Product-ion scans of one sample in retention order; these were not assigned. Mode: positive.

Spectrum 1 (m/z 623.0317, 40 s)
393.9635;0.20 413.9709;0.13 415.9668;0.12 455.9829;0.18 475.9899;0.21 477.9851;0.35 540.0040;0.93 541.0060;0.11 558.0153;0.29 623.0316;1.00

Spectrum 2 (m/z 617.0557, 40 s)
452.0865;0.24 454.0823;0.08 475.9919;0.08 477.9839;0.12 540.0045;0.33 558.0143;0.11 581.0778;1.00 582.0815;0.28 583.0760;0.37 584.0792;0.07

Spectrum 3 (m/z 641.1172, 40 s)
171.9851;0.22 178.0120;0.14 189.9974;0.62 196.0238;0.35 200.0184;0.20 210.0408;1.00 211.0436;0.14 214.0362;0.77 228.0533;0.59 452.1209;0.25

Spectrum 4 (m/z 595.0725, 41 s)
171.9853;0.44 182.0073;0.40 189.9983;0.12 200.0195;1.00 201.0231;0.10 224.0228;0.14 353.0180;0.48 354.0221;0.12 371.0296;0.41 561.1293;0.14

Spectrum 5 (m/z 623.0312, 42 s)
331.9437;0.11 393.9645;0.20 413.9708;0.12 415.9677;0.12 455.9828;0.18 475.9898;0.19 477.9856;0.32 540.0042;0.87 558.0147;0.30 623.0307;1.00

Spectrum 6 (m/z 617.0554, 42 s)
393.9646;0.21 452.0849;0.28 455.9839;0.19 475.9905;0.25 477.9851;0.38 540.0034;1.00 558.0154;0.33 581.0778;0.99 582.0815;0.26 583.0757;0.45

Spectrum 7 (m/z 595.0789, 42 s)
171.9855;0.41 182.0065;0.36 200.0200;0.82 353.0163;0.47 371.0278;0.35 432.1390;0.26 466.1031;1.00 467.1050;0.27 468.0995;0.38 561.1340;0.43

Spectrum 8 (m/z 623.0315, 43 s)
331.9445;0.10 393.9641;0.20 413.9708;0.13 415.9664;0.12 455.9830;0.18 475.9901;0.19 477.9860;0.36 540.0038;0.91 558.0145;0.29 623.0314;1.00

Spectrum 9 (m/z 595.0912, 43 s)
200.0188;0.11 214.0354;0.06 394.0380;0.07 432.1364;0.12 466.1012;0.52 467.1051;0.12 468.1024;0.17 561.1332;0.20 592.3407;0.11 595.0951;1.00

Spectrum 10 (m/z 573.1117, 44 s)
153.9740;0.08 171.9857;0.38 190.0001;0.09 196.0231;0.52 214.0363;1.00 215.0405;0.11 238.0386;0.12 312.9874;0.10 367.0356;0.26 385.0445;0.40

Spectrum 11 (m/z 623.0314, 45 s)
331.9449;0.12 393.9632;0.22 413.9703;0.13 415.9664;0.12 455.9828;0.17 475.9899;0.19 477.9855;0.34 540.0040;0.85 558.0149;0.28 623.0312;1.00

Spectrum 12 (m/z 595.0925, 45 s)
174.0020;0.08 200.0189;0.15 214.0330;0.12 394.0406;0.14 466.1026;0.78 467.1026;0.19 468.0984;0.34 469.1064;0.11 592.3355;0.19 595.0945;1.00

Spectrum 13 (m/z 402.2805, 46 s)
72.0465;0.03 113.9357;0.03 114.1002;1.00 115.1033;0.10 115.9320;0.22 133.9456;0.10 156.1176;0.05 160.1115;0.14 400.2735;0.05 402.2799;0.10

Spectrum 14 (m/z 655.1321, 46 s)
170.0059;0.12 171.9859;0.21 188.0178;0.13 189.9977;0.61 196.0241;0.90 214.0365;1.00 215.0384;0.13 224.0581;0.99 225.0623;0.13 242.0699;0.71

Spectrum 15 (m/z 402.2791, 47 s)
114.1005;1.00 115.1037;0.04 115.9327;0.24 133.9449;0.14 134.9485;0.03 156.1166;0.05 160.1110;0.03 164.9629;0.04 247.9182;0.06 311.9397;0.04

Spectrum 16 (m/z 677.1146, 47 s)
211.9826;0.11 452.1222;1.00 453.1257;0.31 454.1209;0.36 581.1184;0.10 641.1359;0.94 642.1396;0.31 643.1362;0.42 644.1361;0.08 677.1121;0.29

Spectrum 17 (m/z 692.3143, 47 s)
134.0716;0.10 188.0876;0.05 232.0812;1.00 233.0844;0.15 250.0918;0.03 308.1199;0.03 387.1781;0.03 461.2184;0.11 462.2250;0.03

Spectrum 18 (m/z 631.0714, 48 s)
394.0436;0.03 466.1021;0.21 467.1059;0.05 468.1004;0.07 595.0944;1.00 596.0967;0.28 597.0917;0.39 598.0945;0.08 631.0708;0.07

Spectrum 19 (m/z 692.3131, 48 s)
134.0721;0.09 188.0873;0.05 232.0812;1.00 233.0848;0.15 308.1189;0.04 461.2166;0.11 462.2212;0.04 595.0917;0.03

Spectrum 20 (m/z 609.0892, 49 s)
171.9857;0.37 189.9976;0.09 196.0244;0.40 214.0361;1.00 215.0390;0.09 238.0382;0.12 367.0334;0.47 385.0452;0.46 386.0457;0.09 609.0886;0.09

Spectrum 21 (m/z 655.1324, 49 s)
170.0054;0.19 171.9849;0.28 188.0189;0.09 189.9981;0.57 196.0237;0.85 214.0358;0.93 215.0372;0.09 224.0578;1.00 225.0585;0.12 242.0702;0.64

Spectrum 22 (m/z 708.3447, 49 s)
164.0854;0.33 248.1137;0.94 249.1166;0.13 276.1104;1.00 277.1143;0.20 320.1313;0.05 389.1999;0.88 390.2042;0.20 580.3013;0.10 581.3036;0.05

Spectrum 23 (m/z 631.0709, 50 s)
394.0427;0.04 466.1021;0.26 467.1066;0.05 468.0999;0.08 595.0941;1.00 596.0972;0.28 597.0914;0.36 598.0944;0.07 631.0717;0.06

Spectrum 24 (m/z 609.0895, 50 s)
171.9854;0.33 189.9979;0.08 196.0242;0.42 214.0364;1.00 215.0390;0.09 238.0375;0.11 367.0333;0.44 368.0372;0.07 385.0449;0.42 609.0884;0.07

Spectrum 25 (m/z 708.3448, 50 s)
164.0853;0.35 165.0895;0.05 248.1138;1.00 249.1176;0.14 276.1107;1.00 277.1146;0.16 389.2003;0.74 390.2048;0.17 580.3020;0.09 581.3018;0.05

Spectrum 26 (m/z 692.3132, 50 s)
134.0708;0.08 188.0876;0.03 232.0818;1.00 233.0853;0.13 282.1142;0.04 308.1168;0.04 398.2350;0.05 461.2164;0.10 462.2170;0.03 595.0937;0.05

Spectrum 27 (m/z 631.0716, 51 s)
394.0420;0.04 466.1026;0.27 467.1082;0.07 468.1009;0.09 595.0942;1.00 596.0974;0.28 597.0916;0.38 598.0958;0.07 631.0702;0.05

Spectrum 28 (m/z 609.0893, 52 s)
171.9853;0.31 189.9984;0.10 196.0245;0.41 214.0362;1.00 215.0382;0.09 238.0371;0.12 367.0336;0.45 368.0370;0.08 385.0451;0.39 386.0486;0.07

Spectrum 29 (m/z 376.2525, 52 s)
125.0449;0.02 209.1118;0.19 218.1138;0.07 275.1645;0.14 292.1904;0.26 293.1763;0.17 302.1759;0.34 303.1813;0.05 358.2388;0.05 376.2530;1.00

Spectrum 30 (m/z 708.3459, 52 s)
142.0628;0.06 164.0849;0.30 248.1138;0.98 249.1178;0.15 276.1106;1.00 277.1155;0.13 389.1992;0.85 390.2029;0.14 398.2334;0.09 580.3019;0.11

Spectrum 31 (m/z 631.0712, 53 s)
278.0349;0.03 394.0433;0.03 466.1022;0.31 467.1077;0.07 468.0992;0.09 595.0944;1.00 596.0969;0.25 597.0911;0.36 598.0911;0.09 631.0695;0.06

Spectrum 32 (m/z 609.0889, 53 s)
171.9851;0.37 178.0126;0.14 189.9979;0.11 196.0238;0.40 214.0358;1.00 238.0396;0.18 242.0800;0.10 367.0327;0.46 385.0447;0.43 609.0920;0.11

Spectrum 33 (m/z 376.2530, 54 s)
209.1113;0.11 218.1117;0.04 275.1644;0.06 292.1905;0.15 293.1768;0.09 294.1885;0.03 302.1751;0.20 303.1819;0.03 358.2408;0.04 376.2521;1.00

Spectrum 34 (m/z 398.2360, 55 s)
114.0649;0.07 115.9322;0.12 128.0812;0.03 131.9492;0.03 133.9455;0.17 134.0713;0.11 151.9589;0.04 331.9471;0.03 373.9521;0.04 398.2350;1.00

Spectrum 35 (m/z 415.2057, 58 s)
107.0570;0.10 119.0586;1.00 120.0615;0.12 135.0556;0.12

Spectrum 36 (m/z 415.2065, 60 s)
107.0576;0.11 119.0590;1.00 120.0625;0.10 135.0562;0.13

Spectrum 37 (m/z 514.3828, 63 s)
86.0650;0.46 87.0688;0.05 100.0828;0.16 142.0990;0.23 143.1031;0.03 156.1163;0.10 200.1463;1.00 201.1496;0.14 228.1433;0.89 229.1458;0.12

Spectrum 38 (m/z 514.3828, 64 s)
86.0654;0.54 100.0826;0.49 142.0997;0.24 156.1152;0.13 200.1464;1.00 201.1498;0.16 214.1617;0.19 228.1425;0.89 229.1467;0.13 242.1593;0.15

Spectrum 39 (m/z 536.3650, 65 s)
155.0453;0.36 168.0787;0.20 250.1270;0.39 264.1421;0.08 268.1385;0.24 282.1566;0.11 395.2451;0.17 533.3263;0.20 534.3411;0.10 536.3629;1.00

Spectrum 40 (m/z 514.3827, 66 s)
86.0649;0.38 100.0827;0.88 142.0989;0.40 156.1165;0.26 200.1467;0.94 201.1483;0.12 214.1631;0.57 228.1430;1.00 229.1454;0.15 242.1603;0.41

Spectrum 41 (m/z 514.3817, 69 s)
86.0649;0.18 100.0826;0.64 142.0991;0.29 156.1173;0.16 200.1465;0.32 214.1632;1.00 215.1645;0.10 228.1420;0.37 242.1602;0.71 243.1632;0.11

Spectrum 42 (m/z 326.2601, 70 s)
95.0558;0.13 109.0720;0.13 165.1063;0.39 193.1396;0.13 235.1537;0.17 268.2510;0.27 291.2224;1.00 292.2257;0.14 308.2469;0.20 309.2312;0.35

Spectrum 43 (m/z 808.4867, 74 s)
518.3317;0.03 544.3127;0.04 562.3233;0.05 563.3363;0.03 580.3348;0.05 622.0306;0.04 764.4649;0.03 790.4822;0.03 791.4761;0.05 808.4847;1.00

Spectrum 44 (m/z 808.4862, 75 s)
419.2501;0.04 544.3089;0.06 562.3262;0.03 580.3318;0.04 677.3799;0.06 678.3939;0.03 695.4024;0.03 764.4630;0.03 806.5133;0.03 808.4850;1.00

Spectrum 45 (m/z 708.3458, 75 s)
99.0150;0.19 164.0855;1.00 165.0887;0.14 262.1317;0.08 290.1266;0.74 291.1280;0.10 292.1327;0.04 403.2180;0.14 622.0297;0.05 706.3713;0.04

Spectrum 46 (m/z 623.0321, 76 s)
393.9644;0.20 413.9715;0.14 415.9675;0.12 455.9837;0.19 475.9901;0.20 477.9857;0.35 540.0046;0.86 541.0063;0.12 558.0156;0.26 623.0318;1.00

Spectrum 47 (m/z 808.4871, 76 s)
544.3144;0.06 562.3223;0.06 563.3247;0.03 580.3362;0.05 622.0292;0.03 677.3862;0.05 695.4112;0.04 790.4713;0.03 806.4999;0.03 808.4880;1.00

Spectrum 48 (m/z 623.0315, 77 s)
393.9642;0.20 413.9714;0.13 415.9663;0.11 455.9831;0.18 475.9904;0.20 477.9859;0.36 540.0040;0.86 541.0068;0.10 558.0153;0.27 623.0317;1.00

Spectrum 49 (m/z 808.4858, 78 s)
134.0743;0.03 544.3162;0.05 545.3162;0.04 562.3216;0.07 580.3358;0.03 677.3870;0.04 678.3927;0.03 695.4020;0.04 806.5031;0.03 808.4890;1.00

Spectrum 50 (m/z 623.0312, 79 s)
331.9441;0.12 393.9632;0.22 413.9706;0.12 415.9669;0.13 455.9824;0.20 475.9895;0.21 477.9856;0.34 540.0039;0.94 558.0147;0.30 623.0317;1.00

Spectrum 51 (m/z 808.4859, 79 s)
401.2344;0.02 544.3154;0.04 562.3221;0.09 677.3804;0.03 695.4005;0.04 790.4718;0.04 791.4922;0.02 806.4327;0.06 806.5027;0.05 808.4884;1.00

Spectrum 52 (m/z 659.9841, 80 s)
182.0070;0.13 198.0410;1.00 199.0413;0.25 200.0198;0.30 211.0357;0.87 215.0674;0.83 239.0340;0.37 415.1373;0.13 419.1762;0.14 453.1211;0.21

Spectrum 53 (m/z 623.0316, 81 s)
331.9441;0.11 393.9640;0.22 413.9716;0.15 415.9672;0.14 455.9835;0.18 475.9902;0.20 477.9859;0.35 540.0042;0.93 558.0151;0.29 623.0319;1.00

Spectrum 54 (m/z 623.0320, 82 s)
331.9442;0.11 393.9645;0.21 413.9706;0.14 415.9668;0.11 455.9834;0.21 475.9897;0.18 477.9852;0.33 540.0047;0.87 558.0156;0.29 623.0317;1.00

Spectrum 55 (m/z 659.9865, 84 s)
86.0652;0.19 180.0281;0.15 193.0247;0.17 198.0391;0.95 200.0194;0.44 211.0353;1.00 212.0388;0.14 215.0684;0.75 217.0654;0.13 239.0324;0.42

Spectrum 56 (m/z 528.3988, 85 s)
86.0651;0.47 156.1158;0.31 157.1188;0.05 200.1463;0.82 201.1491;0.10 228.1436;1.00 229.1459;0.15 248.1153;0.03 301.2368;0.04

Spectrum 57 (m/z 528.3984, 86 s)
86.0651;0.51 87.0676;0.04 156.1154;0.39 157.1183;0.04 200.1466;0.99 201.1503;0.10 228.1436;1.00 229.1475;0.17 301.2349;0.04

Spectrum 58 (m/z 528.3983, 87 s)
86.0650;0.62 156.1160;0.39 157.1192;0.03 200.1462;1.00 201.1493;0.14 228.1433;0.95 229.1463;0.16 301.2368;0.05

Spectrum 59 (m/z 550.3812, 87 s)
155.0455;0.35 156.1160;0.08 168.0787;0.30 182.0601;0.07 228.1432;0.05 250.1271;0.45 268.1386;0.33 395.2474;0.22 436.3092;0.06 550.3819;1.00

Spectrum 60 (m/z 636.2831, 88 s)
318.0822;0.01 376.1213;0.03 465.1897;0.01 530.1987;0.01 531.2097;0.01 533.2219;0.01 580.2524;0.01 634.4163;0.01 636.2817;1.00

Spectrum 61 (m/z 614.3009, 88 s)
134.0727;0.09 172.0928;0.04 206.0987;0.06 212.0684;0.07 216.0851;1.00 217.0876;0.15 234.0975;0.07 244.1186;0.13 325.1603;0.04 399.1972;0.07

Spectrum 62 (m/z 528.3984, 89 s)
86.0649;0.57 156.1160;0.28 157.1195;0.03 200.1463;1.00 201.1499;0.09 228.1437;0.86 229.1458;0.16 301.2378;0.04

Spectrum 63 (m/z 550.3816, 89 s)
155.0452;0.45 156.1167;0.12 168.0785;0.29 182.0572;0.09 228.1423;0.10 250.1269;0.54 268.1381;0.56 395.2440;0.31 436.3054;0.10 550.3794;1.00

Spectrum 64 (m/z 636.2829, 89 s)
200.0189;0.02 233.1095;0.02 376.1201;0.02 530.2026;0.03 533.2212;0.02 636.2807;1.00

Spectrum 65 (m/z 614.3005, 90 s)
86.0639;0.05 134.0698;0.08 206.0983;0.10 212.0702;0.14 216.0847;1.00 217.0887;0.20 234.0934;0.07 244.1202;0.16 245.1199;0.05 325.1590;0.08

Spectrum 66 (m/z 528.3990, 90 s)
86.0649;0.56 100.0828;0.06 156.1162;0.42 157.1198;0.06 200.1462;1.00 201.1488;0.17 214.1609;0.06 228.1435;0.96 229.1473;0.17 301.2375;0.05

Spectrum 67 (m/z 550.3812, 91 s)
155.0458;0.39 156.1163;0.09 168.0780;0.19 182.0625;0.08 228.1465;0.07 250.1285;0.35 268.1385;0.39 395.2448;0.22 436.3087;0.08 550.3798;1.00

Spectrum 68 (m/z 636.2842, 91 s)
200.0225;0.02 530.2036;0.02 533.2177;0.02 636.2825;1.00

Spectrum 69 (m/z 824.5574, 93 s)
171.9870;0.01 196.0262;0.02 622.0259;0.02 712.4806;0.01 780.5244;0.03 824.5560;1.00

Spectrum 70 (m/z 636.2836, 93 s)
335.6223;0.02 530.2092;0.03 636.2846;1.00

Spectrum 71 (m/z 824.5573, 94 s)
140.0811;0.03 158.0978;0.02 171.9865;0.03 577.0693;0.02 578.3975;0.02 622.0370;0.02 711.4720;0.03 747.0142;0.02 780.5204;0.02 824.5579;1.00

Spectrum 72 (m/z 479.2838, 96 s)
341.1702;0.02 343.1897;0.17 344.1910;0.05 476.3259;0.02 477.2682;0.11 479.2845;1.00

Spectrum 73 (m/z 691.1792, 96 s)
193.0252;0.11 198.0399;0.77 199.0424;0.10 200.0196;0.19 211.0369;0.52 215.0681;1.00 239.0337;0.32 435.1124;0.11 453.1253;0.26 691.1784;0.16

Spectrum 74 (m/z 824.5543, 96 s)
200.0172;0.02 353.0140;0.03 579.4044;0.02 711.4661;0.03 780.5313;0.02 821.4612;0.02 822.4880;0.02 824.5558;1.00

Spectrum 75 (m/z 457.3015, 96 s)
108.0544;0.04 109.0732;0.05 136.0512;0.43 153.0790;0.18 168.0804;1.00 169.0828;0.08 185.1078;0.49 319.1938;0.08 321.2064;0.50 322.2141;0.11

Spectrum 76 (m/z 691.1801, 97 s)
86.0649;0.13 193.0252;0.14 198.0401;1.00 200.0201;0.25 211.0368;0.85 215.0681;1.00 239.0335;0.37 435.1117;0.14 453.1241;0.24 691.1819;0.17

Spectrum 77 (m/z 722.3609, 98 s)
99.0146;0.17 164.0856;1.00 165.0887;0.12 262.1298;0.12 290.1270;0.92 291.1300;0.17 403.2156;0.26 404.2184;0.07

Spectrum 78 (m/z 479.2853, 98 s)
246.0226;0.04 265.0010;0.03 327.1740;0.03 341.1740;0.09 343.1901;0.23 344.1914;0.05 392.2756;0.03 477.2695;0.12 479.2840;1.00

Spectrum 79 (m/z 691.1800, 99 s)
193.0253;0.13 198.0403;1.00 199.0418;0.11 200.0196;0.29 211.0365;0.80 215.0681;0.95 239.0334;0.39 435.1108;0.14 453.1251;0.22 691.1809;0.17

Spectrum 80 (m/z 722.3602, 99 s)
99.0150;0.17 164.0856;1.00 165.0888;0.13 262.1309;0.14 290.1274;0.88 291.1307;0.17 403.2165;0.30 404.2196;0.07

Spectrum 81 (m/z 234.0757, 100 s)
103.0262;0.07 131.0250;0.12 178.0575;0.13 179.0654;0.11 204.0633;0.14 205.0706;0.13 206.0797;0.63 207.0823;0.11 217.0687;0.09 234.0757;1.00

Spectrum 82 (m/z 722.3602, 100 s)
99.0144;0.20 164.0854;1.00 165.0888;0.12 262.1303;0.13 290.1270;0.82 291.1302;0.15 403.2164;0.25 404.2202;0.07

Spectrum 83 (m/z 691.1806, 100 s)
193.0249;0.13 198.0402;1.00 199.0424;0.12 200.0196;0.26 211.0361;0.86 215.0680;0.97 239.0332;0.41 435.1111;0.17 453.1239;0.23 691.1801;0.17

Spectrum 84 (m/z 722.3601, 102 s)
99.0145;0.19 164.0854;1.00 165.0889;0.11 262.1309;0.12 290.1267;0.80 291.1300;0.15 403.2160;0.23 404.2199;0.08

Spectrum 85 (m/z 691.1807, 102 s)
193.0245;0.13 198.0397;1.00 199.0424;0.12 200.0198;0.25 211.0361;0.77 215.0683;0.96 239.0335;0.40 435.1106;0.16 453.1233;0.28 691.1813;0.19

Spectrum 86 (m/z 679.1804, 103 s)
121.0750;0.53 184.0231;0.75 201.0510;1.00 357.0957;0.38 383.0771;0.46 393.0720;0.35 401.0881;0.56 585.1589;0.71 621.1364;0.68 623.1337;0.56

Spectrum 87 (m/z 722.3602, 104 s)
99.0146;0.20 164.0855;1.00 165.0893;0.11 262.1300;0.14 290.1272;0.82 291.1299;0.15 403.2166;0.26 404.2183;0.06

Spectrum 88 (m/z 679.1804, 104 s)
121.0748;0.53 157.0556;0.32 184.0227;0.62 201.0512;1.00 357.0955;0.35 383.0777;0.40 401.0884;0.57 585.1599;0.59 621.1366;0.58 623.1346;0.53

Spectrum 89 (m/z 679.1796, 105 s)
121.0744;0.68 184.0235;0.91 201.0512;1.00 357.0950;0.47 383.0774;0.45 385.0900;0.37 401.0899;0.53 585.1591;0.56 621.1343;0.61 623.1331;0.50

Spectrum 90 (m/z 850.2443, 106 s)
182.0097;0.06 403.1236;0.10 410.0694;0.11 757.2671;0.08 790.2216;0.95 791.2263;0.50 792.2260;0.72 793.2343;0.26 794.2238;0.17 850.2443;1.00

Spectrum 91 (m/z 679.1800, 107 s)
121.0751;0.61 184.0226;0.74 201.0516;1.00 357.0953;0.37 383.0769;0.44 393.0741;0.33 401.0894;0.55 585.1592;0.45 621.1366;0.66 623.1335;0.52

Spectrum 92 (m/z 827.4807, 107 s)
140.0817;0.03 200.0196;0.05 353.0167;0.05 541.0791;0.06 549.3002;0.05 682.3708;0.04 770.2419;0.03 783.4570;0.03 795.4472;0.06 827.4818;1.00

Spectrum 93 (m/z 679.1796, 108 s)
121.0748;0.57 157.0563;0.41 184.0234;0.68 201.0508;1.00 357.0954;0.47 383.0767;0.51 401.0879;0.67 585.1588;0.75 621.1358;0.62 623.1345;0.52

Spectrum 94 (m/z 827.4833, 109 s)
200.0203;0.02 541.0789;0.02 549.2961;0.03 567.3036;0.04 581.3207;0.04 682.3722;0.02 795.4621;0.04 796.4556;0.03 824.4197;0.03 827.4817;1.00

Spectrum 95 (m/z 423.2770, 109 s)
114.0992;0.05 130.9784;0.05 223.0948;0.05 250.1258;0.04 323.2206;0.74 324.2255;0.18 331.2098;0.04 423.2785;1.00

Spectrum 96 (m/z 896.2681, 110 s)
140.0831;0.38 171.9861;0.30 182.0072;0.22 196.0241;1.00 200.0197;0.46 200.1113;0.22 214.0364;0.90 228.1437;0.33 399.1510;0.30 836.2406;0.14

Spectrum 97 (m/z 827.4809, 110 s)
200.0190;0.02 439.2185;0.03 549.2899;0.04 567.3008;0.03 581.3187;0.03 682.3630;0.04 795.4490;0.06 824.4214;0.03 825.4222;0.04 827.4810;1.00

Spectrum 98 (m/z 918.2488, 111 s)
421.1333;0.33 424.0877;0.21 481.1591;0.44 822.2525;0.28 824.2497;0.19 882.2737;0.59 883.2774;0.33 884.2686;0.37 885.2737;0.13 918.2498;1.00

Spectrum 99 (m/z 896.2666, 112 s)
140.0830;0.30 171.9857;0.34 182.0070;0.18 196.0244;1.00 200.0195;0.42 200.1096;0.20 210.0404;0.16 214.0360;0.80 228.1440;0.28 399.1520;0.37

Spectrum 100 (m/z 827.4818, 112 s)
214.0370;0.03 549.2925;0.04 567.2999;0.04 572.2919;0.02 581.3216;0.02 682.3604;0.04 784.4584;0.02 795.4582;0.06 824.4287;0.02 827.4816;1.00

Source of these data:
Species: Lyngbya sp.
Acquired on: impact HD
Study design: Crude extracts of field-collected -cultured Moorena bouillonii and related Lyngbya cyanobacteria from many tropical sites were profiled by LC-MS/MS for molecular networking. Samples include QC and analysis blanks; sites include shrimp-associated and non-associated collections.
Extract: dichloromethane-methanol (2:1)
Material: cyanobacterial biomass
Latitude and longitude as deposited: 4.27 S, 152.34 E
Setting: Papua New Guinea
Shrimp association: shrimp
Data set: Moorena bouillonii extracts
